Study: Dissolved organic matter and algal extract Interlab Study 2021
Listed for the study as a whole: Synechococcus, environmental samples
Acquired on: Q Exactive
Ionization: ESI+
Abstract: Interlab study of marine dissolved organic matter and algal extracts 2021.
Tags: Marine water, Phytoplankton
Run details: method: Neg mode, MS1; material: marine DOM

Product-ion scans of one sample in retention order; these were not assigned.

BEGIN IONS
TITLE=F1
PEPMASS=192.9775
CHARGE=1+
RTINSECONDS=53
68.983 1
82.014 2
86.993 4
100.025 16
101.026 3
102.022 2
105.004 11
106.004 2
107.001 1
107.960 1
110.009 6
111.010 1
118.035 8
119.036 2
123.014 3
128.019 100
129.020 22
130.017 10
141.970 1
146.030 26
147.031 6
148.027 3
151.035 3
170.973 2
192.977 23
END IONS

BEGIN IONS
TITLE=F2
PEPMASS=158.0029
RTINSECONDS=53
55.935 7
56.966 2
78.998 5
88.953 2
90.948 2
97.008 37
102.023 1
106.963 1
106.992 32
111.969 5
112.967 2
115.964 3
117.960 2
117.991 6
118.035 1
125.003 100
125.961 2
128.951 5
129.979 4
130.017 3
130.977 1
133.975 2
134.999 1
135.945 4
136.001 6
146.961 6
152.997 1
153.956 3
END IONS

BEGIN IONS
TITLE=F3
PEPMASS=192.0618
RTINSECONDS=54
68.983 1
82.014 2
86.993 5
100.025 16
101.025 1
105.004 11
110.009 6
118.035 9
123.014 3
128.019 100
129.020 8
146.030 27
147.031 2
151.035 2
END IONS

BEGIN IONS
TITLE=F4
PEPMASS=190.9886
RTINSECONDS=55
68.983 1
82.014 2
86.993 5
100.025 14
105.004 10
105.963 3
110.009 6
118.035 7
123.014 2
128.019 100
146.030 27
151.035 2
166.979 2
184.989 3
190.989 5
END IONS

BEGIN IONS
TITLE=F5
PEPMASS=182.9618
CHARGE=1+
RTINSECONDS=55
55.935 2
56.943 8
72.938 20
84.960 2
90.948 29
97.969 2
99.949 2
108.959 14
113.964 100
114.966 2
117.959 2
117.991 2
118.035 2
124.953 4
125.962 3
126.053 2
130.967 2
131.974 89
136.000 3
136.953 2
141.051 2
141.959 19
148.977 7
149.985 2
154.907 3
159.969 44
164.982 3
177.981 2
END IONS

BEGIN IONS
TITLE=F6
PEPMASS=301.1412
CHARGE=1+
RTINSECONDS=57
57.035 1
84.960 1
85.029 2
103.039 1
120.003 2
127.039 1
132.069 1
164.921 100
170.963 2
181.094 2
191.137 1
204.934 1
222.943 2
232.908 10
232.929 1
236.951 1
245.078 2
250.939 2
252.984 6
258.963 2
259.966 3
260.961 2
278.961 5
280.930 1
290.914 2
296.973 28
297.007 1
301.141 61
END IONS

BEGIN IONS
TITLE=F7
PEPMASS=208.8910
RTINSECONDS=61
57.034 2
58.066 1
62.983 5
69.034 2
73.029 4
74.061 4
75.045 5
80.949 100
82.946 98
83.050 2
84.960 7
86.061 2
87.045 4
90.977 9
97.029 4
98.060 2
101.060 5
102.971 3
112.076 2
115.037 1
120.981 2
140.903 3
143.997 5
147.065 1
158.081 3
172.097 2
176.092 3
190.107 9
END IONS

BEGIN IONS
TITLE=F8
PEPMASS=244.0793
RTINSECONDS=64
80.949 3
82.946 1
100.025 2
110.060 2
137.071 9
150.079 4
151.087 6
158.081 2
163.086 3
168.089 3
170.081 4
179.981 4
181.098 1
184.084 6
185.092 2
186.100 100
194.069 2
197.092 7
197.992 7
199.071 2
199.108 9
203.053 4
209.092 20
212.079 2
226.068 6
227.102 7
230.090 77
244.079 47
END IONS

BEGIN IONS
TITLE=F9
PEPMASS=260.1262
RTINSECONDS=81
60.071 2
86.060 2
114.055 2
137.072 2
151.087 5
157.074 2
163.087 2
170.081 6
172.061 2
181.097 3
184.084 56
185.091 14
186.096 3
199.108 3
208.084 3
211.108 5
212.079 13
213.087 31
214.091 8
223.107 14
224.112 3
226.095 2
241.119 3
244.105 100
245.109 26
246.110 5
END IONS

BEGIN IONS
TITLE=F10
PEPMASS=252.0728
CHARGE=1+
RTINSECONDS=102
57.034 2
59.050 3
60.045 3
72.081 2
74.061 3
85.029 3
86.097 3
89.060 3
101.024 3
119.034 5
120.081 2
127.039 6
128.071 2
136.062 35
148.062 4
162.078 63
164.070 6
175.060 2
176.107 3
177.115 3
188.057 21
192.052 35
205.097 3
206.067 20
234.061 17
234.111 3
235.107 3
252.072 100
END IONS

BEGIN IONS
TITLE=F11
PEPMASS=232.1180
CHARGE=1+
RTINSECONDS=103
60.045 26
74.061 12
83.050 20
84.045 100
85.029 23
95.050 33
98.061 25
99.008 23
102.055 36
104.071 18
110.061 13
111.044 20
125.060 13
126.055 67
128.071 19
138.055 12
140.071 13
154.050 17
154.086 17
155.070 24
172.097 14
194.941 15
209.007 17
212.951 12
214.072 11
214.107 40
215.102 12
232.117 74
END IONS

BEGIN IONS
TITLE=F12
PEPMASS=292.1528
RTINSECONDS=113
60.045 11
70.066 8
71.050 7
74.061 12
83.050 8
84.045 12
85.029 10
87.045 9
88.076 6
98.061 6
102.055 7
110.060 7
111.045 8
114.055 8
116.071 13
126.055 7
128.071 7
130.086 10
144.066 6
146.081 8
185.092 7
197.093 9
255.097 10
260.112 7
274.127 11
275.138 6
285.144 16
292.154 100
END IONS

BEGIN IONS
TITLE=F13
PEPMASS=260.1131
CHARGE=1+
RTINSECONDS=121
84.045 7
84.082 5
86.097 8
90.056 4
94.066 4
98.061 8
99.045 4
122.060 6
128.071 4
130.086 5
136.076 5
150.055 4
152.071 21
154.086 12
160.097 9
164.071 5
182.081 14
186.076 7
197.128 4
200.092 9
210.076 4
212.092 6
214.107 30
224.092 10
242.102 5
242.152 4
243.133 5
260.112 100
END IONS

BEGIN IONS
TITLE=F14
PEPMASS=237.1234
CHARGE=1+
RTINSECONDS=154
74.024 4
84.045 3
84.081 3
86.097 3
97.065 2
115.076 21
120.081 37
123.080 2
124.076 3
136.076 3
138.054 2
146.060 21
164.071 22
164.106 3
174.091 2
175.122 2
176.107 3
177.101 2
178.086 4
179.081 2
191.118 4
192.102 5
218.118 3
219.076 4
219.113 24
220.097 12
220.129 2
237.122 100
END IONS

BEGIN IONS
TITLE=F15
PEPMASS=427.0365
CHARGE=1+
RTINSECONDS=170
70.066 2
126.055 2
138.055 2
197.056 3
209.093 2
212.056 4
212.079 2
213.087 3
223.072 3
223.107 2
225.087 2
237.088 2
239.102 3
241.118 4
244.081 3
251.103 2
253.118 2
257.077 3
269.113 52
270.116 5
271.129 24
272.132 3
283.129 2
285.107 5
299.124 8
300.130 3
409.122 2
427.036 100
END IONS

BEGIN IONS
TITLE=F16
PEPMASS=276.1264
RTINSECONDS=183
60.082 6
69.071 1
83.061 1
84.045 3
85.029 100
86.032 3
86.097 3
87.027 2
98.061 3
111.045 1
115.022 18
120.081 2
126.055 1
144.102 3
147.047 2
172.043 7
173.046 1
184.097 1
188.107 1
214.159 2
217.053 11
231.113 3
232.097 1
257.056 2
257.127 2
258.150 4
259.108 4
276.125 67
END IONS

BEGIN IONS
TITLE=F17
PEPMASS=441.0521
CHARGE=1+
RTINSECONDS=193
168.066 2
198.076 2
211.072 3
223.107 5
226.071 4
226.095 2
227.102 3
237.087 2
237.123 2
239.103 2
240.087 2
241.119 2
251.103 2
253.117 3
258.098 3
265.119 2
267.135 2
268.106 2
271.092 3
283.129 48
284.131 4
285.144 27
286.148 3
297.145 3
299.123 5
313.139 7
314.146 2
441.052 100
END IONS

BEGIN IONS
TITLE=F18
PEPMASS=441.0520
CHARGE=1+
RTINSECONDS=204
70.066 3
98.060 2
136.076 2
168.066 2
211.071 5
223.108 5
226.071 4
227.104 3
237.088 3
239.104 4
241.120 3
251.104 3
253.119 3
258.097 2
265.120 3
267.134 4
271.093 4
283.129 48
284.132 5
285.144 27
286.147 3
297.146 4
299.124 5
313.140 8
314.146 3
377.132 2
423.141 4
441.052 100
END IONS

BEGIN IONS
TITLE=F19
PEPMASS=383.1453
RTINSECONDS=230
70.066 36
83.050 34
105.070 68
106.074 33
109.066 32
110.061 31
119.086 43
124.076 32
189.091 33
246.113 33
247.189 34
274.107 30
278.103 35
301.109 32
305.111 36
306.098 37
320.114 36
322.129 34
333.108 46
337.136 47
338.125 38
347.120 34
348.109 37
351.118 38
365.133 100
365.173 37
366.119 77
383.143 87
END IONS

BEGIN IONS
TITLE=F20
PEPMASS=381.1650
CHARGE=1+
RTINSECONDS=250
86.097 16
97.065 15
120.081 30
136.075 14
164.071 22
175.075 14
189.091 14
196.097 14
229.086 17
243.102 14
258.114 16
262.108 15
289.113 14
304.118 15
317.104 18
318.134 15
321.143 16
331.127 15
335.118 16
335.162 22
336.146 14
345.140 21
349.139 42
350.126 18
363.111 24
363.158 40
364.138 37
381.164 100
END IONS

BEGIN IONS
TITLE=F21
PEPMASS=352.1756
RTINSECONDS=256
83.050 12
109.065 12
124.076 16
145.101 13
180.102 14
201.090 13
229.086 11
232.098 13
246.113 13
274.109 14
276.123 14
288.124 12
289.110 15
292.119 12
293.112 12
302.103 11
303.134 13
306.133 17
307.127 12
319.129 14
320.115 14
321.111 22
321.140 19
333.143 15
334.127 30
335.126 25
335.160 23
352.175 100
END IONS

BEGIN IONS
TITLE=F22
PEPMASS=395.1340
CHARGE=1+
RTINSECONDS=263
69.034 39
72.082 100
86.097 43
95.050 36
120.081 53
122.071 39
136.076 50
177.091 41
179.070 41
185.096 39
187.076 42
196.097 59
199.111 36
201.091 51
215.107 54
229.120 39
243.102 46
303.124 46
313.110 48
317.148 41
331.122 46
349.134 54
359.114 44
363.116 54
363.156 64
377.125 76
377.175 100
378.156 76
END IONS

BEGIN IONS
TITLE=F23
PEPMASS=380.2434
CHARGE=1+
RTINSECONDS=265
86.097 5
93.071 3
95.050 3
109.065 3
119.086 3
120.081 4
136.076 3
173.096 3
175.076 3
180.138 3
196.097 4
201.091 3
203.106 3
213.091 4
215.070 3
215.106 3
261.114 3
274.109 4
303.131 3
316.122 3
335.114 3
345.135 4
349.141 5
362.124 4
362.162 7
363.114 6
363.157 7
380.247 100
END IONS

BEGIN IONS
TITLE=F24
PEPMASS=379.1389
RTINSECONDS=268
69.034 35
70.066 34
83.050 38
86.097 43
95.050 45
98.061 34
109.065 49
120.081 52
137.060 34
159.081 35
196.097 34
211.111 34
227.107 41
269.118 35
274.109 37
287.129 41
301.113 47
302.105 37
315.125 56
319.126 57
333.143 41
347.123 80
347.162 40
360.148 35
361.137 100
361.181 57
362.123 75
362.162 40
END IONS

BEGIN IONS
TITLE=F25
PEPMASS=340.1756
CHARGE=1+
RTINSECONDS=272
80.050 22
88.040 40
95.086 18
96.081 9
102.055 7
114.092 11
119.086 7
140.071 10
145.101 7
161.096 8
166.086 12
175.112 9
191.107 6
202.123 13
203.106 10
205.121 6
208.119 12
209.165 16
220.132 8
227.175 10
230.117 6
262.144 11
280.154 64
281.158 7
294.170 14
322.128 10
322.248 14
340.173 100
END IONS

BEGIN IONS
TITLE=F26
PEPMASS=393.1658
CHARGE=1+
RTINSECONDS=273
72.082 13
83.050 16
95.050 15
120.081 26
121.065 14
144.065 12
185.096 11
187.076 12
201.092 12
227.106 14
241.086 15
255.101 11
301.109 17
315.131 14
316.117 16
329.142 18
330.134 13
343.128 15
347.114 12
347.156 12
357.134 13
361.139 27
362.127 11
375.153 36
375.193 13
376.140 15
376.177 17
393.164 100
END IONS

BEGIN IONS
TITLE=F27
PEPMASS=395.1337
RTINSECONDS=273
86.097 37
97.065 40
109.065 35
120.081 66
136.076 36
177.091 39
180.102 38
185.096 36
199.112 38
201.091 37
213.090 35
215.106 48
227.106 43
245.117 37
271.096 34
303.125 53
317.104 33
318.135 39
331.120 48
349.131 52
350.124 33
363.115 63
363.156 52
364.142 36
377.125 100
377.178 74
378.119 48
378.160 74
END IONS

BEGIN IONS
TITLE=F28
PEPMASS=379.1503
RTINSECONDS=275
83.050 16
86.097 18
99.045 20
101.061 20
119.086 16
124.076 18
159.081 18
171.117 16
173.097 17
201.092 18
215.108 17
227.106 29
229.123 16
288.125 18
301.114 22
302.104 20
315.126 19
319.126 30
333.140 32
334.131 18
347.124 54
347.162 19
348.146 18
361.136 37
361.183 28
362.125 17
362.165 29
379.149 100
END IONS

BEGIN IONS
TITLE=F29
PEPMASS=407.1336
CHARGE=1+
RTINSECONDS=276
70.066 36
72.082 37
84.045 30
86.097 54
95.050 29
99.045 29
109.065 31
119.086 28
120.081 60
121.065 29
124.076 29
180.102 32
185.096 34
201.091 28
227.106 32
312.123 29
329.109 39
333.142 33
343.122 35
347.157 47
361.131 43
375.115 34
375.155 60
389.122 55
389.175 84
390.118 41
390.157 38
407.140 100
END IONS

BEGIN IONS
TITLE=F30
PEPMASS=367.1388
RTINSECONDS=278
93.071 33
109.065 35
123.081 32
164.071 37
173.096 42
189.092 33
201.091 38
215.106 57
243.102 40
246.113 37
257.118 32
261.113 40
289.113 53
290.104 38
303.126 42
304.120 35
307.128 43
317.115 49
318.098 45
321.140 38
322.130 34
331.119 33
334.130 37
335.123 92
335.161 45
349.135 100
350.122 69
350.162 55
END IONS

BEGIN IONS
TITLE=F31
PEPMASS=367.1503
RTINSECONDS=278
83.050 25
111.045 21
120.082 21
135.081 22
138.055 22
145.102 26
173.096 23
187.076 25
215.108 24
229.087 23
243.103 24
244.098 22
257.119 23
289.112 23
290.104 25
303.126 29
307.127 33
317.113 21
322.129 31
331.122 24
335.124 59
335.162 24
336.110 32
349.137 73
349.177 24
350.120 40
350.162 22
367.148 100
END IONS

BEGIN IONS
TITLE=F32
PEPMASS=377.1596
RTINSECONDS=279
69.034 38
70.066 34
83.050 38
105.070 46
107.086 52
145.101 34
147.080 47
185.096 38
187.112 33
199.112 52
213.091 36
229.122 34
271.096 34
271.134 43
280.227 43
285.115 43
313.144 35
317.107 41
317.147 48
331.119 57
331.158 46
332.151 42
341.140 36
345.103 43
345.143 82
359.118 50
359.159 100
360.147 93
END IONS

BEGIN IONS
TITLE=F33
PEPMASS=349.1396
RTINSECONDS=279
109.065 17
120.081 17
127.039 17
157.101 15
158.081 24
169.086 19
171.117 15
199.042 35
200.143 18
201.091 17
215.105 18
217.053 16
229.086 15
257.119 15
271.101 16
285.113 16
289.114 22
289.152 16
303.126 21
304.119 17
304.190 46
317.113 33
317.150 28
331.124 30
331.157 25
332.113 18
332.150 24
349.137 100
END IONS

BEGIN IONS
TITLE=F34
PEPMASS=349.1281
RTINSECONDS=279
83.050 42
109.065 42
120.081 54
143.086 36
158.082 49
169.086 54
171.117 37
173.096 41
199.042 80
200.143 41
215.106 39
217.053 41
257.118 40
271.104 39
272.092 40
285.115 45
289.116 67
299.101 41
303.126 48
304.120 39
304.190 100
305.194 44
317.113 85
317.150 85
331.125 75
331.160 62
332.114 38
332.150 50
END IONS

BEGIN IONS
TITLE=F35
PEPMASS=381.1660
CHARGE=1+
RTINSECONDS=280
83.050 22
109.065 20
119.086 25
136.076 26
159.081 24
164.071 35
189.091 23
201.091 21
215.107 22
231.101 20
245.118 21
257.118 20
289.111 22
299.129 19
317.142 21
318.134 23
321.141 26
322.129 22
331.127 26
332.112 23
335.112 21
336.145 22
345.137 26
349.139 47
363.104 23
363.153 50
364.139 47
381.165 100
END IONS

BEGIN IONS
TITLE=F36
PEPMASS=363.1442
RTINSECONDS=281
71.050 41
119.086 37
120.081 43
143.086 42
159.081 37
185.096 39
197.096 41
199.112 38
201.091 39
211.112 40
215.107 50
229.123 46
243.102 44
257.118 48
271.099 39
271.135 41
285.117 38
299.130 45
303.130 63
317.143 79
318.134 60
331.128 82
331.166 40
344.148 37
345.141 100
345.217 37
346.130 64
346.166 37
END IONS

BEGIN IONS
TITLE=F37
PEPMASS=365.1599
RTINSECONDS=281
120.081 41
157.101 37
159.080 36
161.096 39
164.071 38
173.096 35
185.096 48
199.075 35
213.091 41
215.107 41
227.108 37
241.122 34
260.129 37
273.115 46
288.123 45
301.110 44
304.191 41
305.109 38
305.146 41
319.119 34
320.151 45
333.106 79
333.145 100
334.129 49
347.116 77
347.159 71
348.144 81
348.182 38
END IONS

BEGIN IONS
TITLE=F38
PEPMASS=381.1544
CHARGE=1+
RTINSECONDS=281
95.050 35
105.070 33
136.076 37
164.070 69
189.091 35
196.097 34
229.086 36
231.101 41
289.108 36
303.090 38
303.130 37
304.119 40
317.106 40
317.141 41
321.143 36
322.128 36
331.127 48
332.113 36
335.114 33
335.156 47
336.145 33
345.136 43
346.130 36
349.102 36
349.141 68
350.125 50
363.154 100
364.139 79
END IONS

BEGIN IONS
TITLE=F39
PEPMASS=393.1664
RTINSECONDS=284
81.071 16
83.050 17
95.050 19
107.086 15
109.065 15
111.045 16
135.081 16
149.060 15
185.097 18
199.112 20
211.113 16
215.108 18
227.107 17
235.182 15
255.103 20
269.118 21
287.132 20
315.126 19
316.120 19
329.141 24
333.144 24
347.153 17
357.136 17
361.140 36
375.061 28
375.152 49
376.137 33
393.164 100
END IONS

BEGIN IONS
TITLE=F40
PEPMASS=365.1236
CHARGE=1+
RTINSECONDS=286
86.097 40
107.086 39
109.065 46
120.081 45
145.101 37
157.102 41
159.081 39
171.117 37
187.112 37
215.106 49
227.106 44
241.123 44
245.118 40
259.097 41
273.115 40
283.133 38
287.095 40
288.124 41
301.110 49
301.146 38
305.107 39
319.116 50
333.107 64
333.144 93
347.119 83
347.161 100
348.108 37
348.145 80
END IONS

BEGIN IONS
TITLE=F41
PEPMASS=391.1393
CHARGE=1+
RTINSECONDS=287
83.050 54
95.050 54
95.086 52
105.071 53
107.086 52
109.065 74
119.086 46
127.039 46
135.081 46
149.024 91
173.096 44
185.096 51
211.112 52
241.123 53
243.103 45
257.116 66
267.102 47
313.148 46
327.127 54
331.124 55
345.137 76
359.123 68
359.160 72
360.149 47
373.133 100
373.181 69
374.118 68
374.165 90
END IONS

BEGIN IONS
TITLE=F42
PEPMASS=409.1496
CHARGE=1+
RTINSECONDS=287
86.097 78
111.045 43
120.082 53
135.081 46
136.076 47
167.071 40
187.112 46
197.098 45
201.092 58
215.108 40
227.108 48
239.107 46
243.102 40
253.122 44
257.119 44
271.099 42
285.115 41
313.108 42
331.123 77
345.136 67
346.135 41
349.138 47
350.126 43
363.150 62
377.133 90
391.143 100
391.186 52
392.128 66
END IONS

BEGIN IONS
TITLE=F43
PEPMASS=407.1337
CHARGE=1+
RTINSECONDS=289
69.034 41
70.066 37
86.097 60
95.050 42
95.086 37
111.045 45
120.082 54
136.076 41
147.081 38
171.117 44
185.096 42
237.127 43
243.102 38
255.101 41
273.113 46
283.133 37
301.109 51
315.129 55
343.122 46
347.157 42
361.170 46
362.162 40
375.115 49
375.154 69
389.129 63
389.173 100
390.157 85
407.138 77
END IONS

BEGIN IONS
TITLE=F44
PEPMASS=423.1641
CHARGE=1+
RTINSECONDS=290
72.082 27
83.050 24
107.086 23
119.086 26
120.081 63
123.081 24
159.080 24
175.075 28
180.103 34
185.096 29
199.111 27
215.106 25
217.120 25
227.106 25
229.086 23
243.102 25
253.122 26
271.133 23
285.113 36
299.129 25
313.145 27
345.138 33
359.115 31
363.152 26
391.151 60
405.166 63
406.149 40
423.165 100
END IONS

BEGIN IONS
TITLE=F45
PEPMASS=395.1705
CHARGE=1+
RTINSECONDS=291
95.050 38
110.060 36
120.081 37
175.076 38
180.102 45
183.080 34
187.076 38
187.111 34
199.112 35
215.106 48
261.112 37
271.097 48
273.113 34
285.115 34
287.129 34
299.093 37
331.120 64
345.144 84
349.130 37
359.153 37
363.115 48
363.155 83
364.142 34
376.138 58
377.129 54
377.176 100
378.117 39
378.156 73
END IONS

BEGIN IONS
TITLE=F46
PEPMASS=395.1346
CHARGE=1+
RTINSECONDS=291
83.050 44
95.050 41
107.086 38
120.081 52
173.096 40
180.102 53
187.111 44
201.091 40
213.091 40
215.106 47
227.107 38
229.085 40
243.101 44
257.117 47
271.097 52
303.126 50
313.111 39
317.105 47
331.120 67
345.144 100
349.128 41
363.116 44
363.155 85
376.140 78
377.121 57
377.168 57
378.158 65
395.139 75
END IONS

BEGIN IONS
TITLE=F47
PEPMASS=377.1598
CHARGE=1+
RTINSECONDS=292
86.097 79
93.070 68
95.050 64
107.086 55
135.080 56
155.070 51
169.101 58
171.117 44
197.096 45
201.092 49
225.091 49
227.106 44
229.122 47
239.107 45
253.122 46
285.114 56
299.094 52
313.112 59
313.145 57
317.146 75
331.120 43
332.150 54
345.105 44
345.144 100
346.130 52
359.121 62
359.158 98
360.141 67
END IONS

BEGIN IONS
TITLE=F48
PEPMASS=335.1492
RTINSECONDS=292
135.081 36
145.101 38
157.102 42
159.080 39
159.117 32
171.117 35
173.096 36
187.075 38
187.113 42
201.091 45
203.107 34
215.105 49
229.086 41
229.122 51
233.129 37
243.102 39
257.081 32
257.119 40
271.134 42
275.095 34
275.136 48
289.109 56
289.143 48
303.097 48
303.134 100
317.107 45
317.145 63
318.134 58
END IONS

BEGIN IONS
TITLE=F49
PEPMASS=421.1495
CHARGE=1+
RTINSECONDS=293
72.082 49
83.050 43
84.045 32
95.050 30
111.044 30
119.086 33
120.081 97
121.065 33
137.060 34
144.066 34
159.081 30
173.096 32
176.092 92
201.091 32
241.122 30
243.102 32
253.122 30
269.118 37
315.124 29
329.141 38
343.118 35
357.136 41
375.147 36
389.132 43
403.141 81
403.187 39
404.176 56
421.154 100
END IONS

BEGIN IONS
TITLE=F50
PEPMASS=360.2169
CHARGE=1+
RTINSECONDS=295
86.097 10
93.070 4
95.086 3
102.055 5
105.070 3
107.086 3
121.065 4
121.102 4
125.060 4
133.101 4
135.080 4
143.086 3
146.118 4
171.117 3
185.097 3
187.144 12
215.140 3
227.105 4
242.175 6
255.103 4
262.181 3
271.134 3
301.111 4
315.125 4
315.164 4
343.119 5
343.157 4
360.217 100
END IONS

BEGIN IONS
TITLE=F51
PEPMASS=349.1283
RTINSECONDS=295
109.065 40
119.086 43
124.076 44
157.102 40
159.081 38
173.096 52
180.102 40
185.097 37
197.096 36
199.112 38
201.090 44
215.105 49
227.108 47
229.123 40
243.100 61
257.119 45
271.135 38
285.114 45
289.114 51
303.125 75
304.119 47
316.192 37
317.114 75
317.150 57
331.124 100
331.163 70
332.113 58
332.148 46
END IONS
